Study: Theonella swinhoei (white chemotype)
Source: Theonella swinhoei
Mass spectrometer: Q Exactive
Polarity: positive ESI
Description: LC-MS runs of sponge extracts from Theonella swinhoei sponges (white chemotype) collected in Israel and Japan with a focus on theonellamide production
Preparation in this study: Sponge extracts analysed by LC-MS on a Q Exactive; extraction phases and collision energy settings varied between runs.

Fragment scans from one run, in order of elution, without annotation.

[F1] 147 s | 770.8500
++++ over 50%: 226.9511 | ++ 5 to 20%: 90.9770 158.9639 362.9254 | + up to 5%: 227.9540 294.9380 430.9128

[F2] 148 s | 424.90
++++ over 50%: 90.9771 220.9341 | +++ 20 to 50%: 288.9214 | + up to 5%: 158.9639 221.9377

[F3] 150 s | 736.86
++++ over 50%: 226.9511 | +++ 20 to 50%: 158.9639 362.9255 430.9131 | ++ 5 to 20%: 294.9383 498.9005 566.8875 | + up to 5%: 227.9544 363.9287 431.9164

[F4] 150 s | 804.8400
++++ over 50%: 226.9511 362.9256 430.9131 | +++ 20 to 50%: 158.9639 | ++ 5 to 20%: 294.9383 498.9005 566.8882 634.8754 | + up to 5%: 227.9544 363.9289 431.9169 702.8624

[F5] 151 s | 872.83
++++ over 50%: 226.9510 362.9255 430.9131 | +++ 20 to 50%: 158.9638 498.9007 566.8879 | ++ 5 to 20%: 294.9382 634.8751 702.8627 | + up to 5%: 227.9544 363.9291 431.9166 499.9036 567.8902 770.8492

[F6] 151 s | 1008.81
++++ over 50%: 226.9510 362.9255 430.9131 | +++ 20 to 50%: 158.9639 498.9005 566.8879 634.8751 702.8624 770.8494 | ++ 5 to 20%: 294.9381 431.9167 703.8661 838.8364 906.8230 | + up to 5%: 227.9544 499.9049 567.8900 635.8792

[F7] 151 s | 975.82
++++ over 50%: 226.9510 362.9255 430.9131 | ++ 5 to 20%: 158.9637 294.9382 363.9293 431.9158 498.9006 566.8879 634.8752 702.8624 | + up to 5%: 227.9545 364.9298 432.9176 499.9068 770.8461

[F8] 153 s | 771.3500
++++ over 50%: 226.9511 | +++ 20 to 50%: 362.9255 | ++ 5 to 20%: 158.9638 294.9382 430.9131 | + up to 5%: 227.9543 363.9292 498.8997

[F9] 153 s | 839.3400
++++ over 50%: 226.9509 362.9253 | +++ 20 to 50%: 430.9129 | ++ 5 to 20%: 158.9637 294.9381 498.9011 566.8882 | + up to 5%: 227.9543 363.9285 431.9166 634.8762

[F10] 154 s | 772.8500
++++ over 50%: 226.9511 | +++ 20 to 50%: 362.9255 | ++ 5 to 20%: 158.9638 227.9544 228.9554 294.9383 363.9291 430.9132 | + up to 5%: 364.9300 431.9162 432.9186 498.9007

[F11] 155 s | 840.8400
++++ over 50%: 226.9511 | +++ 20 to 50%: 362.9255 | ++ 5 to 20%: 90.9770 158.9639 227.9544 228.9555 294.9381 363.9293 430.9131 | + up to 5%: 364.9297 431.9157

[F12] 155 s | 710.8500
++++ over 50%: 226.9510 | +++ 20 to 50%: 158.9638 242.9250 362.9255 430.9131 | ++ 5 to 20%: 106.9508 174.9378 294.9382 310.9118 378.8995 446.8869 498.9008 | + up to 5%: 227.9546 244.9229 363.9276 431.9181 447.9018 566.8885

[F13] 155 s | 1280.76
++++ over 50%: 226.9511 430.9131 | +++ 20 to 50%: 362.9255 498.9005 566.8878 634.8752 702.8621 770.8495 838.8367 906.8242 | ++ 5 to 20%: 294.9381 839.8381 974.8110 1042.7997 1110.7858 1178.7772 | + up to 5%: 771.8519 1246.7668

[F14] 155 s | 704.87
++++ over 50%: 226.9510 | +++ 20 to 50%: 227.9543 | ++ 5 to 20%: 158.9638 228.9552 294.9383 362.9255 363.9289 430.9128 | + up to 5%: 159.9671 364.9301 431.9162

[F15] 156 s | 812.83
++++ over 50%: 226.9510 242.9250 362.9254 430.9130 | +++ 20 to 50%: 158.9638 378.8995 446.8868 498.9003 566.8878 | ++ 5 to 20%: 174.9376 294.9380 310.9119 431.9160 514.8734 582.8610 634.8741 | + up to 5%: 447.8986 702.8593

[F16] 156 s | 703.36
++++ over 50%: 226.9510 | +++ 20 to 50%: 362.9255 | ++ 5 to 20%: 158.9638 294.9382 430.9132 | + up to 5%: 227.9544

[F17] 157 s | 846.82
++++ over 50%: 226.9510 242.9250 362.9255 430.9129 | +++ 20 to 50%: 158.9638 378.8993 446.8867 498.9006 566.8878 | ++ 5 to 20%: 174.9376 294.9382 310.9119 431.9163 514.8743 582.8617 634.8739 702.8626 | + up to 5%: 650.8471

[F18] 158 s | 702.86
++++ over 50%: 226.9511 | +++ 20 to 50%: 362.9255 | ++ 5 to 20%: 158.9639 294.9382 430.9134 | + up to 5%: 227.9545

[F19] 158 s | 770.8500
++++ over 50%: 226.9510 | +++ 20 to 50%: 362.9255 | ++ 5 to 20%: 158.9638 294.9384 430.9131 | + up to 5%: 227.9542 498.9005 566.8895

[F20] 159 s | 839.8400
++++ over 50%: 226.9510 362.9255 | +++ 20 to 50%: 430.9131 | ++ 5 to 20%: 158.9638 294.9383 498.9006 566.8869 | + up to 5%: 227.9544 363.9286 431.9164 634.8791 702.8653

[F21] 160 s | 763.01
++++ over 50%: 491.0593 | +++ 20 to 50%: 559.0466 | ++ 5 to 20%: 226.9511 492.0623 560.0498 | + up to 5%: 90.9771 158.9639 288.9222

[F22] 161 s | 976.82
++++ over 50%: 226.9510 | +++ 20 to 50%: 158.9638 362.9254 430.9129 | ++ 5 to 20%: 90.9770 227.9543 228.9554 294.9382 363.9287 431.9167 | + up to 5%: 364.9291 432.9167 498.9010

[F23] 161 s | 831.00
++++ over 50%: 226.9511 491.0594 | +++ 20 to 50%: 90.9770 158.9638 218.9193 354.8943 559.0469 | ++ 5 to 20%: 216.9223 227.9541 352.8975 362.9254 422.8815 492.0615 | + up to 5%: 228.9550 286.9073 294.9385 560.0494

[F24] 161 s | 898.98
++++ over 50%: 226.9510 559.0464 | +++ 20 to 50%: 90.9771 158.9638 218.9193 354.8940 491.0590 | ++ 5 to 20%: 216.9225 227.9545 352.8961 362.9255 422.8809 560.0530 | + up to 5%: 228.9559 286.9066 420.8830 430.9141 492.0627

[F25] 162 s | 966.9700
++++ over 50%: 226.9510 559.0468 | +++ 20 to 50%: 90.9770 158.9638 218.9193 354.8939 362.9257 422.8815 491.0586 | ++ 5 to 20%: 216.9222 227.9551 294.9374 352.8972 420.8842 430.9146 560.0491 | + up to 5%: 92.1065 492.0630

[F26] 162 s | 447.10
++++ over 50%: 447.0954 | ++ 5 to 20%: 106.9508 174.9377 242.9249 357.1003 | + up to 5%: 90.9771 158.9638 226.9502 288.0421 345.1004 358.1043 375.1093 389.0908 401.0902 403.1069 429.0838

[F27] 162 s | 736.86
++++ over 50%: 158.9638 216.9223 218.9193 226.9510 | +++ 20 to 50%: 549.0182 | ++ 5 to 20%: 232.8958 342.8685 344.8650 392.7954 400.8247 402.8240 404.8212 410.8544 491.0598 518.7422 528.7675 551.0165 586.7272

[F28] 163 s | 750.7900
++++ over 50%: 80.9483 90.9772 206.8936 216.9224 254.8225 256.8204 | +++ 20 to 50%: 92.1064 158.9643 196.8650 198.8612 208.8901 226.9512 264.8519 266.8494 372.7378 382.7656 | ++ 5 to 20%: 82.9453 370.7416

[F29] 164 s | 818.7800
++++ over 50%: 80.9483 206.8938 216.9223 254.8231 256.8199 264.8518 | +++ 20 to 50%: 90.9771 96.9221 208.8906 226.9510 266.8484 372.7365 380.7690 382.7664 430.6967 440.7238 | ++ 5 to 20%: 218.9201 370.7398

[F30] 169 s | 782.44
++++ over 50%: 254.8232 256.8200 372.7372 430.6957 432.6929 490.6513 | +++ 20 to 50%: 196.8648 198.8619 258.8174 314.7786 316.7759 374.7344 434.6899 488.6549 548.6098 549.0171 | ++ 5 to 20%: 312.7821 428.6976
